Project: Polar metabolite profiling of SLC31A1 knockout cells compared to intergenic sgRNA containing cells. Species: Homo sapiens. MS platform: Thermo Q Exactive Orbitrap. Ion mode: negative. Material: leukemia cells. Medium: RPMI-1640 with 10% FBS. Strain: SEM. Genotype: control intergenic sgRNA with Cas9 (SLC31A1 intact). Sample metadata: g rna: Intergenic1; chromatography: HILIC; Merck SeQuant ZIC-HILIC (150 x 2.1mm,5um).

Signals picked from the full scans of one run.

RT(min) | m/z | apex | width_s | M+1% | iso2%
7.16 | 159.011 | 4.1e7 | 8 | 4 | 106
7.16 | 158.014 | 9.6e6 | 8 | 7 | 19
7.16 | 245.011 | 4.0e6 | 9 | 11 | -
7.18 | 331.012 | 1.1e7 | 8 | 11 | -
7.18 | 330.015 | 2.9e6 | 9 | - | -
7.20 | 99.009 | 2.3e7 | 12 | 5 | 2
7.20 | 192.051 | 2.1e7 | 10 | 6 | 1
7.20 | 323.026 | 4.8e6 | 9 | 11 | -
7.20 | 71.014 | 3.2e6 | 12 | - | -
7.20 | 362.054 | 3.1e6 | 9 | - | -
7.28 | 307.067 | 3.0e6 | 22 | 12 | -
7.33 | 323.062 | 4.9e6 | 13 | 13 | 3
7.33 | 261.061 | 2.9e6 | 29 | 12 | -
7.35 | 191.020 | 7.3e6 | 10 | 7 | -
7.35 | 233.030 | 4.0e6 | 12 | 8 | -
7.37 | 129.019 | 4.7e6 | 13 | 6 | -
7.39 | 114.056 | 5.6e6 | 12 | 6 | -
7.41 | 333.019 | 8.6e6 | 14 | 16 | 5
7.41 | 289.029 | 5.8e6 | 14 | 13 | 4
7.45 | 182.046 | 1.8e7 | 10 | 9 | 1
7.45 | 215.020 | 6.6e6 | 12 | 9 | -
7.49 | 213.041 | 3.3e6 | 9 | 10 | -
7.51 | 231.051 | 3.7e6 | 13 | - | -
7.53 | 105.019 | 1.8e7 | 3 | - | -
7.53 | 275.041 | 2.6e6 | 9 | - | -
7.58 | 94.981 | 7.7e6 | 28 | - | -
7.58 | 189.021 | 2.9e6 | 8 | 5 | -
7.60 | 105.019 | 4.3e8 | 5 | - | -
7.60 | 107.023 | 3.3e6 | 5 | - | -
7.62 | 163.025 | 5.2e6 | 23 | - | -
7.68 | 106.022 | 4.4e7 | 13 | - | -
7.68 | 104.991 | 3.0e6 | 13 | - | -
7.70 | 105.048 | 5.1e6 | 13 | - | -
7.72 | 105.016 | 2.3e7 | 5 | - | -
7.72 | 105.015 | 1.4e7 | 10 | - | -
7.72 | 105.015 | 4.8e6 | 15 | - | -
7.72 | 72.993 | 3.4e6 | 8 | - | -
7.74 | 341.018 | 4.4e7 | 10 | 12 | 3
7.74 | 234.991 | 2.1e7 | 10 | 5 | 3
7.74 | 119.035 | 4.5e6 | 13 | - | -
7.76 | 105.019 | 1.3e9 | 11 | 0 | 1
7.78 | 253.002 | 4.9e7 | 14 | 5 | 4
7.79 | 219.032 | 3.4e8 | 17 | 7 | 2
7.79 | 218.035 | 8.2e7 | 18 | 2 | 27
7.85 | 165.040 | 5.9e6 | 11 | - | -
7.85 | 330.980 | 5.7e6 | 14 | - | -
7.87 | 403.061 | 2.7e6 | 21 | - | -
7.91 | 304.048 | 1.1e7 | 15 | - | -
7.93 | 192.051 | 1.8e7 | 10 | 6 | -
7.93 | 306.064 | 6.4e6 | 9 | 21 | -
7.93 | 303.052 | 2.5e6 | 15 | - | -
7.95 | 329.032 | 2.5e6 | 11 | 13 | -
7.97 | 215.020 | 1.3e7 | 12 | 10 | -
7.99 | 127.004 | 1.6e7 | 10 | 5 | -
7.99 | 170.994 | 9.4e6 | 13 | 6 | -
8.01 | 293.051 | 1.2e7 | 17 | 13 | 2
8.01 | 217.035 | 4.2e6 | 12 | - | -
8.01 | 234.062 | 3.0e6 | 13 | 9 | -
8.01 | 301.057 | 2.6e6 | 13 | 15 | -
8.02 | 190.036 | 3.1e7 | 24 | 7 | 1
8.02 | 305.068 | 4.1e6 | 12 | 9 | -
8.02 | 335.062 | 3.6e6 | 21 | - | -
8.02 | 263.041 | 2.7e6 | 22 | 13 | -
8.04 | 130.015 | 3.5e7 | 24 | 4 | 1
8.04 | 379.088 | 2.7e6 | 16 | 16 | -
8.06 | 154.015 | 5.6e6 | 29 | - | -
8.06 | 229.959 | 5.2e6 | 12 | 8 | 11
8.06 | 131.035 | 4.1e6 | 9 | 7 | -
8.06 | 321.083 | 2.7e6 | 14 | 17 | 24
8.08 | 94.981 | 9.1e6 | 18 | - | -
8.08 | 334.059 | 8.8e6 | 9 | - | -
8.08 | 402.991 | 6.0e6 | 12 | 15 | 9
8.08 | 335.079 | 4.4e6 | 8 | 10 | 9
8.08 | 349.078 | 4.3e6 | 16 | 17 | 18
8.08 | 291.072 | 4.0e6 | 21 | - | -
8.08 | 336.074 | 2.6e6 | 10 | 16 | -
8.10 | 88.004 | 1.4e7 | 7 | 2 | -
8.10 | 204.051 | 2.8e6 | 14 | 11 | -
8.12 | 249.042 | 4.6e7 | 10 | 7 | 2
8.12 | 248.046 | 1.2e7 | 10 | 10 | 27
8.14 | 366.085 | 6.1e6 | 8 | 16 | -
8.16 | 279.053 | 7.2e7 | 9 | 8 | 2
8.16 | 222.062 | 1.9e7 | 10 | 8 | 1
8.16 | 278.057 | 1.8e7 | 9 | - | -
8.16 | 313.023 | 4.8e6 | 8 | 7 | -
8.18 | 394.080 | 2.9e6 | 8 | 16 | -
8.20 | 201.041 | 1.2e7 | 14 | 8 | -
8.20 | 345.075 | 2.6e6 | 8 | 17 | -
8.24 | 373.070 | 3.0e6 | 8 | 17 | -
8.25 | 335.043 | 1.1e8 | 9 | 10 | 2
8.25 | 277.037 | 4.4e7 | 5 | 9 | -
8.25 | 334.047 | 2.9e7 | 9 | - | -
8.25 | 306.985 | 2.5e7 | 5 | 13 | 10
8.25 | 257.981 | 1.7e7 | 5 | 9 | 19
8.25 | 276.041 | 1.1e7 | 5 | 12 | 36
8.25 | 233.047 | 5.1e6 | 5 | - | -
8.25 | 291.053 | 3.0e6 | 8 | - | -
8.25 | 138.986 | 2.7e6 | 5 | - | -
8.27 | 201.052 | 5.8e7 | 10 | 7 | 1
8.29 | 94.981 | 7.9e6 | 16 | - | -
8.29 | 369.013 | 6.9e6 | 9 | 18 | 28
8.29 | 365.084 | 4.5e6 | 9 | - | -
8.31 | 371.029 | 3.0e6 | 7 | - | -
8.33 | 307.048 | 1.1e8 | 19 | 10 | 2
8.33 | 337.058 | 4.4e7 | 9 | 11 | 3
8.33 | 306.052 | 2.9e7 | 21 | - | -
8.33 | 336.062 | 1.1e7 | 9 | - | -
8.33 | 263.058 | 4.5e6 | 18 | - | -
8.33 | 163.017 | 3.5e6 | 6 | - | -
8.33 | 515.034 | 3.0e6 | 8 | 21 | -
8.33 | 418.995 | 2.7e6 | 8 | - | -
8.35 | 327.057 | 1.7e7 | 11 | 13 | -
8.35 | 341.018 | 1.5e7 | 11 | - | -
8.35 | 339.074 | 9.2e6 | 10 | 16 | -
8.35 | 353.018 | 2.9e6 | 10 | - | -
8.37 | 163.025 | 5.3e8 | 14 | 6 | 2
8.37 | 103.004 | 1.6e8 | 14 | 3 | 1
8.37 | 117.019 | 1.0e7 | 6 | - | -
8.37 | 487.039 | 9.0e6 | 9 | 18 | -
8.37 | 101.024 | 4.1e6 | 13 | - | -
8.37 | 489.056 | 4.1e6 | 9 | 24 | -
8.39 | 308.067 | 1.5e7 | 14 | - | -
8.39 | 245.043 | 3.7e6 | 9 | - | -
8.39 | 71.014 | 3.4e6 | 7 | - | -
8.41 | 165.040 | 5.3e8 | 11 | 6 | 1
8.41 | 309.063 | 6.3e7 | 15 | 11 | 3
8.41 | 459.045 | 1.9e7 | 10 | 19 | -
8.41 | 323.008 | 1.4e7 | 9 | 9 | -
8.41 | 329.073 | 8.1e6 | 9 | 11 | -
8.41 | 461.061 | 3.9e6 | 9 | - | -
8.43 | 147.030 | 9.1e6 | 50 | - | -
8.43 | 299.062 | 7.1e6 | 10 | 13 | -
8.43 | 325.023 | 6.7e6 | 9 | - | -
8.43 | 343.034 | 5.4e6 | 11 | - | -
8.45 | 135.030 | 2.8e9 | 11 | 0 | 1
8.45 | 136.033 | 1.3e8 | 11 | 1 | 1
8.45 | 295.013 | 3.2e7 | 9 | 7 | 5
8.45 | 75.009 | 2.8e7 | 11 | 3 | -
8.45 | 431.050 | 2.2e7 | 8 | 15 | -
8.45 | 117.019 | 1.6e7 | 7 | 4 | -
8.45 | 271.067 | 1.2e7 | 10 | 14 | -
8.45 | 391.001 | 4.3e6 | 10 | 17 | -
8.46 | 279.053 | 4.4e8 | 13 | 9 | 2
8.46 | 313.023 | 5.3e7 | 10 | 8 | 4
8.46 | 89.024 | 1.0e7 | 13 | - | -
8.48 | 278.056 | 1.1e8 | 13 | - | -
8.48 | 71.014 | 3.4e6 | 7 | - | -
8.48 | 135.040 | 3.4e6 | 10 | - | -
8.50 | 291.083 | 2.6e6 | 13 | - | -
8.62 | 85.029 | 3.7e6 | 5 | - | -
8.64 | 249.042 | 6.7e6 | 15 | 9 | -
8.64 | 321.083 | 5.6e6 | 11 | 15 | -
8.64 | 294.055 | 3.2e6 | 16 | - | -
8.64 | 135.026 | 2.7e6 | 10 | - | -
8.67 | 129.019 | 9.9e7 | 10 | 6 | 1
8.67 | 191.020 | 8.9e7 | 10 | 6 | 2
8.67 | 383.047 | 4.0e7 | 8 | 13 | 3
8.67 | 85.029 | 8.7e6 | 7 | 4 | -
8.67 | 365.053 | 8.7e6 | 10 | 13 | 3
8.67 | 193.035 | 7.4e6 | 9 | 8 | -
8.67 | 235.046 | 6.5e6 | 9 | 10 | -
8.67 | 355.052 | 4.5e6 | 10 | 18 | -
8.67 | 99.008 | 2.7e6 | 11 | - | -
8.67 | 98.967 | 2.5e6 | 13 | - | -
8.69 | 391.033 | 2.9e7 | 9 | 15 | 3
8.69 | 390.036 | 6.5e6 | 9 | - | -
8.69 | 96.970 | 5.6e6 | 15 | - | -
8.71 | 335.043 | 7.5e7 | 11 | 11 | 3
8.71 | 334.047 | 1.9e7 | 13 | - | -
8.71 | 363.038 | 1.7e7 | 11 | 13 | 3
8.71 | 362.041 | 4.1e6 | 11 | - | -
8.71 | 586.992 | 3.3e6 | 8 | 19 | 13
8.71 | 305.032 | 2.4e6 | 11 | - | -
8.73 | 105.019 | 7.9e6 | 14 | - | -
8.73 | 197.808 | 5.1e6 | 3 | - | -
8.73 | 195.811 | 4.3e6 | 3 | - | -
8.73 | 319.067 | 3.4e6 | 15 | 15 | -
8.77 | 168.030 | 4.4e6 | 10 | 8 | -
8.79 | 201.041 | 2.6e6 | 21 | 11 | -
8.83 | 231.051 | 1.4e7 | 13 | 11 | -
8.87 | 305.051 | 8.6e6 | 14 | - | -
8.88 | 94.981 | 8.4e6 | 13 | - | -
8.88 | 237.062 | 3.9e6 | 29 | 10 | -
8.90 | 136.033 | 9.2e6 | 11 | - | -
8.92 | 309.063 | 4.5e7 | 22 | 11 | 2
8.92 | 308.067 | 1.1e7 | 22 | - | -
8.92 | 337.058 | 1.0e7 | 25 | 12 | -
8.94 | 196.025 | 1.7e7 | 10 | 9 | -
8.94 | 167.045 | 6.6e6 | 5 | - | -
8.96 | 371.019 | 1.4e7 | 20 | 14 | 4
8.96 | 130.051 | 2.5e6 | 9 | - | -
8.98 | 195.051 | 3.8e6 | 10 | 7 | -
8.98 | 75.009 | 3.3e6 | 7 | - | -
9.02 | 165.040 | 8.4e8 | 10 | 6 | 1
9.02 | 339.074 | 2.6e8 | 13 | 11 | 2
9.02 | 338.078 | 6.4e7 | 13 | - | -
9.02 | 94.980 | 7.5e6 | 5 | - | -
9.02 | 373.045 | 6.4e6 | 10 | 15 | -
9.02 | 355.034 | 5.6e6 | 9 | 14 | -
9.02 | 193.035 | 4.0e6 | 16 | 8 | -
